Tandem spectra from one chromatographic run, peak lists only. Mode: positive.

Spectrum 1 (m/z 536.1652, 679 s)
518.691 (999), 280.949 (604), 502.835 (490), 298.811 (59), 467.830 (49), 519.292 (38), 221.129 (23), 502.131 (15), 489.877 (15), 517.354 (14)

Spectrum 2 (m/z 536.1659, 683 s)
518.787 (999), 280.973 (576), 502.882 (385), 467.865 (33), 221.165 (23), 502.347 (22), 297.106 (11), 399.807 (11)

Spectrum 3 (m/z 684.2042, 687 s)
428.959 (999), 341.055 (346), 355.090 (177), 281.026 (52), 221.180 (47), 267.060 (43), 547.786 (33), 615.732 (29), 294.963 (20), 206.923 (19), 358.360 (17), 649.977 (12), 358.997 (10), 444.945 (10)

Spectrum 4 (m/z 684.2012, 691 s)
429.071 (999), 340.953 (431), 354.977 (203), 445.017 (34), 428.456 (30), 267.092 (30), 281.048 (28), 615.733 (26), 221.131 (25), 665.884 (24), 358.832 (19), 637.820 (16), 324.865 (13), 660.914 (10)

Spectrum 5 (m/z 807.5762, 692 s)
184.162 (999), 738.774 (313), 185.194 (283), 670.766 (255), 675.260 (205), 739.704 (198), 772.689 (145), 550.305 (83), 507.325 (66), 656.978 (64), 552.182 (40), 227.182 (34), 669.909 (29), 565.545 (29)

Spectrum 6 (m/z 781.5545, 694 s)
184.089 (999), 644.829 (177), 746.900 (112), 712.654 (76), 721.226 (66), 543.323 (54), 448.131 (48), 734.949 (47), 740.954 (37), 734.364 (21), 185.182 (21), 522.545 (18), 698.909 (18)

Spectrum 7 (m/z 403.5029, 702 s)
334.847 (999), 267.049 (384), 328.761 (205), 189.973 (190), 385.433 (170), 336.007 (133), 321.029 (125), 283.270 (119), 265.964 (105), 344.947 (92), 317.726 (88), 284.232 (84), 231.183 (57), 356.868 (57), 386.059 (56), 345.955 (53), 352.236 (46), 259.141 (32), 216.773 (32), 329.273 (21), 300.273 (20), 286.909 (19), 189.000 (18), 333.091 (16)

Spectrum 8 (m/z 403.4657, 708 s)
334.849 (999), 284.244 (345), 266.994 (322), 277.055 (223), 329.011 (177), 190.104 (151), 345.009 (145), 187.938 (139), 385.193 (111), 335.894 (102), 208.809 (88), 357.192 (83), 274.864 (75), 386.229 (72), 267.955 (64), 330.862 (53), 259.773 (45), 130.136 (45), 376.043 (44), 265.949 (41), 173.182 (27), 294.091 (26), 298.818 (20), 360.727 (20), 379.818 (20), 215.182 (18), 367.273 (18)

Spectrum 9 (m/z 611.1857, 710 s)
356.092 (999), 355.018 (612), 281.084 (101), 266.976 (59), 542.804 (58), 221.132 (58), 282.062 (53), 593.654 (47), 222.199 (45), 372.015 (39), 268.112 (36), 474.847 (29), 415.977 (29), 370.973 (28), 490.011 (28), 581.580 (24), 578.026 (23), 295.349 (17), 564.711 (16), 313.286 (15), 590.904 (13), 577.506 (11), 299.905 (11)

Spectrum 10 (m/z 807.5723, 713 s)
184.049 (999), 185.175 (236), 738.693 (130), 671.592 (28), 670.684 (27), 743.498 (20), 550.229 (19)

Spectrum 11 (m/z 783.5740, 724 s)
184.075 (999), 714.756 (120), 185.190 (103), 520.397 (42), 528.143 (28), 476.236 (21), 647.495 (20), 714.220 (19), 760.496 (18), 646.501 (17), 700.818 (12), 412.182 (12), 478.364 (10)

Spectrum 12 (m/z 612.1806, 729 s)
356.942 (999), 354.989 (729), 355.972 (468), 283.086 (151), 579.440 (135), 281.101 (98), 578.717 (86), 581.459 (79), 544.001 (68), 255.235 (57), 267.069 (50), 281.992 (44), 269.095 (40), 593.464 (28), 373.051 (27), 425.366 (26), 220.816 (26), 370.920 (25), 476.096 (22), 222.277 (19), 563.677 (15), 371.961 (14), 268.044 (13), 387.417 (13), 594.776 (12), 415.137 (12), 338.685 (11), 300.680 (10)

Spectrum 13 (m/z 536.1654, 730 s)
518.786 (999), 281.019 (683), 502.852 (433), 467.815 (52), 489.586 (12)

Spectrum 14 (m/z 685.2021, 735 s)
429.986 (999), 429.008 (639), 342.029 (341), 340.989 (324), 616.734 (231), 354.960 (141), 356.116 (116), 548.968 (91), 221.160 (65), 651.441 (37), 296.318 (37), 359.733 (34), 446.085 (33), 667.730 (31), 207.188 (31), 215.271 (30), 625.765 (21), 466.863 (20), 509.763 (19), 281.143 (17), 640.818 (13), 252.182 (11), 372.091 (11)

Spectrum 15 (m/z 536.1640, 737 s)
518.759 (999), 280.999 (517), 502.808 (344), 221.087 (23), 467.862 (21), 399.762 (12)

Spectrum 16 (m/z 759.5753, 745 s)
184.027 (999), 622.761 (272), 281.144 (223), 282.088 (137), 185.145 (136), 690.845 (115), 504.232 (68), 429.951 (55), 341.966 (52), 503.210 (45), 713.135 (44), 298.853 (43), 340.865 (19), 470.679 (18), 299.869 (17), 691.671 (15), 264.954 (13)

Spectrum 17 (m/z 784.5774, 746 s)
184.139 (999), 599.568 (162), 184.969 (109), 715.516 (69), 716.744 (59), 741.364 (49), 479.923 (46), 749.863 (34), 647.863 (30), 528.409 (22), 647.322 (20), 584.961 (19), 521.783 (19), 185.960 (18), 764.776 (17)

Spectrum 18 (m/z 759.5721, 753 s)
184.053 (999), 281.139 (187), 185.095 (140), 504.059 (113), 429.047 (63), 690.711 (51), 622.652 (45), 429.857 (43), 742.021 (37), 281.995 (37), 503.104 (25), 414.683 (20), 700.504 (20), 691.912 (19), 341.094 (18), 341.999 (17), 735.958 (15), 502.552 (14), 370.862 (13), 265.054 (12), 497.308 (11), 478.497 (11), 608.950 (11)

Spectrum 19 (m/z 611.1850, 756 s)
356.000 (999), 354.978 (566), 221.071 (112), 266.971 (71), 281.157 (70), 268.048 (56), 542.722 (56), 371.969 (47), 474.828 (47), 579.362 (43), 593.556 (43), 282.136 (37), 283.340 (31), 222.235 (27), 578.146 (25), 416.077 (17), 581.870 (13), 370.915 (11)

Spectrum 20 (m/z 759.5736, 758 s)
184.022 (999), 185.153 (203), 281.124 (143), 503.846 (99), 690.749 (69), 282.088 (41), 622.421 (37), 341.791 (34), 341.063 (32), 355.287 (17), 299.685 (14), 577.769 (14), 502.949 (13), 428.959 (10)

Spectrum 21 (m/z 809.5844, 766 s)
184.029 (999), 740.472 (238), 552.212 (203), 185.119 (197), 672.718 (163), 553.340 (148), 488.241 (97), 766.397 (92), 480.418 (89), 552.833 (68), 762.814 (62), 481.189 (61), 794.694 (33), 741.369 (26), 498.273 (17), 742.091 (16), 765.818 (16), 558.455 (13), 545.182 (13), 664.818 (12)

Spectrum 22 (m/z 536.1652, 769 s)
518.763 (999), 280.996 (532), 502.846 (335), 298.725 (33), 221.120 (24), 501.969 (13)

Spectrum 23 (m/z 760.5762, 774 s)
184.037 (999), 185.167 (205), 281.108 (153), 186.055 (102), 283.177 (70), 282.054 (57), 429.031 (56), 505.144 (55), 623.827 (38), 342.854 (35), 430.935 (32), 504.348 (29), 361.224 (26), 355.286 (23), 340.958 (22), 691.587 (17), 299.736 (17), 715.087 (14), 624.583 (13), 634.227 (11), 674.783 (11), 264.964 (11), 503.148 (10)

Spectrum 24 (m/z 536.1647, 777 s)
518.790 (999), 281.011 (483), 502.841 (351), 298.781 (34), 519.420 (20), 503.400 (15)

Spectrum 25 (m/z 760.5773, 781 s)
184.050 (999), 185.180 (157), 281.016 (104), 186.111 (97), 283.085 (50), 504.283 (35), 714.481 (32), 282.110 (25), 504.996 (23), 691.122 (17), 415.323 (16), 431.173 (15), 354.904 (14), 502.910 (13), 300.690 (12), 623.658 (12), 439.233 (10)

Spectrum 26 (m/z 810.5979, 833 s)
184.128 (999), 528.331 (379), 741.699 (110), 554.375 (80), 463.116 (79), 526.634 (61), 527.537 (55), 640.825 (48), 767.447 (41), 506.451 (30), 724.955 (30), 673.776 (28), 632.310 (23), 747.771 (21), 283.139 (20), 721.727 (13), 185.091 (12), 544.000 (12)

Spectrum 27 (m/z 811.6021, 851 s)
184.202 (999), 742.808 (248), 185.027 (130), 743.625 (114), 525.368 (72), 622.773 (39), 524.416 (36), 792.313 (34), 675.864 (32), 766.954 (29), 749.455 (19), 791.727 (17), 526.364 (17), 674.455 (14)

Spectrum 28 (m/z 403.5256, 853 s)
334.824 (999), 266.870 (794), 356.787 (222), 276.973 (180), 318.190 (179), 266.117 (165), 361.021 (138), 335.713 (134), 190.059 (133), 385.985 (123), 342.951 (95), 223.003 (90), 321.013 (88), 216.959 (81), 362.132 (74), 314.948 (68), 385.328 (60), 374.414 (55), 358.228 (55), 268.045 (55), 237.091 (40), 359.273 (33), 188.182 (32), 298.273 (25), 345.091 (23)

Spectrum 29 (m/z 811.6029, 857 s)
184.056 (999), 185.036 (229), 674.766 (162), 742.841 (102), 768.181 (42), 470.774 (35), 765.455 (30), 604.773 (22), 728.684 (19), 507.225 (18), 704.774 (18), 525.091 (12), 743.909 (12), 225.000 (11)

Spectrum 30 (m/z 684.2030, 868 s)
428.951 (999), 340.929 (313), 666.530 (122), 355.138 (105), 337.259 (87), 615.783 (71), 338.265 (67), 266.953 (64), 358.800 (30), 312.226 (22), 538.280 (19), 207.096 (19), 264.771 (18), 386.359 (17), 280.977 (15), 293.356 (14), 424.502 (13), 221.091 (13), 294.363 (12), 295.097 (11), 494.313 (10), 547.807 (10)

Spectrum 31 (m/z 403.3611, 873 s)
334.829 (999), 277.016 (333), 328.863 (246), 189.951 (164), 343.045 (120), 267.128 (107), 233.010 (98), 266.006 (90), 217.044 (60), 345.041 (59), 386.037 (54), 315.317 (41), 384.727 (33), 320.727 (26), 385.455 (25), 263.091 (23), 336.091 (21), 349.091 (20)

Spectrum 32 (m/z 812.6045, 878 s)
184.040 (999), 528.211 (813), 185.031 (247), 769.572 (211), 463.275 (154), 627.509 (129), 508.311 (127), 186.179 (100), 744.321 (76), 770.589 (70), 744.987 (65), 676.006 (64), 729.734 (51), 743.607 (51), 467.312 (37), 329.322 (35), 349.318 (35), 532.310 (32), 773.953 (30), 754.503 (24), 549.727 (16), 443.182 (14), 793.455 (14), 487.182 (14), 485.364 (11)

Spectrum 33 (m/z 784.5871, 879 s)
184.138 (999), 725.489 (329), 716.878 (200), 724.412 (140), 716.176 (123), 648.077 (103), 647.554 (72), 391.987 (62), 629.418 (60), 627.464 (59), 749.087 (53), 547.053 (42), 601.405 (33), 283.091 (17), 708.091 (16), 764.000 (15), 579.909 (15), 244.091 (14), 628.818 (13), 715.182 (13)

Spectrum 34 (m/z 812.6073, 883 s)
184.062 (999), 528.169 (781), 769.555 (326), 185.170 (280), 508.186 (271), 463.173 (194), 627.510 (183), 744.729 (167), 675.920 (134), 186.109 (109), 443.300 (89), 349.119 (86), 676.743 (61), 532.630 (51), 506.041 (42), 526.270 (40), 672.820 (38), 743.590 (37), 765.729 (36), 724.865 (31), 661.854 (29), 485.192 (28), 486.140 (24), 525.403 (22), 342.052 (21), 766.319 (19), 592.909 (12), 529.273 (10)

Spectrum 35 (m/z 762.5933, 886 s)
184.062 (999), 185.083 (267), 693.722 (125), 186.036 (84), 625.757 (45), 283.148 (40), 281.035 (33), 609.097 (27), 506.902 (23), 267.172 (22), 479.306 (16), 609.604 (16), 354.943 (15), 373.693 (15), 506.146 (14), 496.675 (12), 715.773 (12), 372.226 (11)

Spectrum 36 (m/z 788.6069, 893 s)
184.142 (999), 185.170 (211), 186.205 (110), 719.737 (84), 720.535 (70), 503.426 (70), 652.550 (46), 439.288 (44), 652.049 (34), 592.040 (32), 657.414 (23), 504.322 (23), 507.273 (12), 480.000 (12), 521.545 (11)

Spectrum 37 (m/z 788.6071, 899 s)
184.050 (999), 185.125 (155), 720.415 (104), 719.588 (58), 651.625 (56), 504.268 (54), 770.367 (44), 505.235 (24), 764.770 (24), 657.765 (20), 186.230 (17), 652.136 (14), 741.909 (11)

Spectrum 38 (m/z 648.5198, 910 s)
327.152 (999), 487.326 (455), 287.157 (435), 631.259 (311), 269.171 (209), 201.087 (63), 259.255 (39), 579.944 (24), 511.705 (22), 189.172 (21), 343.209 (17), 512.955 (14), 171.182 (14), 227.261 (13), 186.998 (11)

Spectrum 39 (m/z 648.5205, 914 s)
327.148 (999), 487.262 (429), 631.208 (391), 287.184 (376), 269.328 (157), 203.247 (55), 201.207 (54), 613.412 (39), 259.306 (39), 189.151 (31), 511.780 (19), 185.177 (14), 175.213 (11), 580.786 (11), 221.008 (10)

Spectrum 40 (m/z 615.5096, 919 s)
358.155 (999), 359.075 (660), 598.167 (623), 357.114 (601), 546.646 (585), 360.160 (366), 533.909 (194), 479.125 (192), 415.225 (168), 300.963 (114), 489.038 (113), 269.134 (104), 547.182 (56), 547.727 (51), 355.273 (49), 331.182 (49), 571.273 (48), 257.273 (44), 489.727 (43)

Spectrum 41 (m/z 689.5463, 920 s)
353.252 (999), 351.306 (934), 409.445 (320), 621.675 (243), 621.128 (214), 432.907 (163), 337.193 (134), 620.557 (133), 432.087 (129), 643.866 (104), 345.223 (93), 379.407 (81), 672.779 (79), 339.049 (75), 565.405 (73), 253.234 (69), 407.407 (62), 603.636 (48), 484.818 (45), 562.727 (42), 513.727 (41), 671.909 (39), 383.182 (38), 431.273 (30), 458.909 (28)

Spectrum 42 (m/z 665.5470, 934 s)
609.299 (999), 553.309 (264), 608.225 (200), 552.381 (64), 528.828 (27), 352.180 (27), 309.269 (27), 551.179 (22), 407.279 (21), 496.263 (20), 603.370 (18), 385.461 (13), 359.178 (11)

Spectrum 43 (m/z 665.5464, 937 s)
609.185 (999), 553.278 (216), 608.071 (215), 552.255 (88), 609.752 (70), 329.337 (54), 409.189 (34), 385.280 (30), 597.519 (28), 353.372 (17), 312.370 (14), 351.097 (14), 510.502 (12), 528.710 (11)

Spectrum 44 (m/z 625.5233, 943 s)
464.309 (999), 463.345 (312), 328.199 (258), 327.202 (243), 608.334 (44), 263.152 (33), 264.318 (25), 607.742 (12), 201.222 (11), 590.509 (11)

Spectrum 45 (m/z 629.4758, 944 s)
485.296 (999), 463.289 (231), 349.167 (147), 327.242 (43), 449.385 (22), 484.748 (21), 303.230 (17)

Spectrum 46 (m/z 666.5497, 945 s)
610.303 (999), 609.407 (433), 598.777 (360), 597.750 (345), 554.311 (282), 311.293 (270), 530.863 (110), 553.388 (102), 630.903 (85), 608.275 (70), 649.502 (68), 516.141 (58), 283.143 (55), 619.952 (55), 530.139 (50), 539.869 (45), 366.771 (42), 329.228 (42), 409.091 (23), 330.818 (22), 393.455 (21), 385.182 (21), 501.364 (20), 490.727 (20), 606.818 (19), 583.727 (18)

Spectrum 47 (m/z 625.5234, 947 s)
464.314 (999), 463.313 (325), 328.186 (250), 327.155 (222), 608.294 (45), 263.144 (35), 264.199 (29), 556.833 (15), 488.777 (11), 201.149 (11)

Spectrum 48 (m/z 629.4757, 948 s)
485.266 (999), 463.304 (250), 349.151 (172), 327.268 (52), 303.225 (17), 449.408 (12)

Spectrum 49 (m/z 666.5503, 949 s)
610.210 (999), 311.247 (361), 598.829 (321), 597.823 (250), 649.376 (208), 554.284 (198), 529.693 (134), 609.297 (112), 553.526 (73), 531.133 (62), 409.406 (54), 385.417 (50), 353.138 (44), 451.818 (27), 613.545 (24), 387.909 (23), 645.636 (20), 184.182 (20)

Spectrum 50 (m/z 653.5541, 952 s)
516.779 (999), 509.233 (596), 584.605 (494), 636.195 (353), 585.816 (310), 517.668 (267), 606.596 (172), 592.764 (132), 527.132 (128), 636.781 (127), 283.141 (110), 177.142 (109), 167.046 (95), 311.364 (54), 434.455 (49), 571.000 (48)

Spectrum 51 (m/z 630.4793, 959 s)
486.301 (999), 485.313 (391), 464.285 (249), 463.332 (102), 350.259 (92), 349.249 (70), 561.760 (43), 562.829 (33), 327.285 (23), 328.405 (19), 494.796 (18), 585.316 (17), 304.363 (10)

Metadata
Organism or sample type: Mus musculus
Acquired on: LTQ-FT Thermo Scientific
Study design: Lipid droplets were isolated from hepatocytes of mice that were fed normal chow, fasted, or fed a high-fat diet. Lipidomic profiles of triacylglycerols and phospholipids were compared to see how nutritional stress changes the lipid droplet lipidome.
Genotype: wild type
Treatment: fed normal chow diet
Material: hepatocyte lipid droplets
Method: TG positive mode LC-MS, LTQ ion trap
Dataset: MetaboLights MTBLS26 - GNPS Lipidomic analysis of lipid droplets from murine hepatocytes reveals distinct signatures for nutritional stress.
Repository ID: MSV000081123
